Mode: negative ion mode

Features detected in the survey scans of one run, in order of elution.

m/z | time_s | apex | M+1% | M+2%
156.070 | 159 | 1.4e1 | - | -
382.097 | 159 | 6.3e1 | - | -
441.939 | 159 | 1.7e1 | - | -
473.983 | 159 | 1.6e1 | - | -
479.065 | 159 | 9.7e0 | - | -
152.009 | 160 | 5.9e1 | - | -
368.997 | 160 | 4.0e1 | - | -
403.959 | 160 | 1.6e1 | - | -
459.994 | 160 | 7.0e1 | - | -
109.028 | 160 | 2.2e1 | - | -
116.929 | 162 | 3.0e1 | - | -
137.009 | 163 | 4.3e1 | - | -
218.102 | 163 | 3.8e1 | - | -
134.988 | 163 | 8.1e0 | - | -
415.004 | 163 | 1.0e1 | - | -
513.181 | 163 | 7.8e0 | - | -
162.900 | 163 | 7.1e0 | - | -
172.827 | 163 | 7.1e0 | - | -
102.950 | 164 | 1.6e1 | - | -
145.930 | 164 | 8.1e0 | - | -
728.202 | 164 | 2.2e1 | - | -
103.920 | 164 | 1.2e1 | - | -
430.043 | 165 | 2.3e1 | - | -
183.016 | 165 | 1.6e1 | - | -
121.026 | 165 | 8.1e0 | - | -
279.957 | 166 | 2.5e1 | - | -
236.978 | 166 | 1.1e1 | - | -
1049.256 | 166 | 1.0e1 | - | -
102.945 | 167 | 1.4e1 | - | -
514.223 | 168 | 1.1e1 | - | -
132.870 | 169 | 1.0e1 | - | -
374.045 | 170 | 1.6e1 | - | -
116.928 | 170 | 3.1e1 | - | -
359.011 | 170 | 2.7e1 | - | -
373.049 | 170 | 1.8e1 | - | -
117.928 | 171 | 9.1e0 | - | -
136.865 | 171 | 7.1e0 | - | -
628.973 | 172 | 1.3e1 | - | -
161.043 | 173 | 7.1e0 | - | -
102.950 | 175 | 2.0e1 | - | -
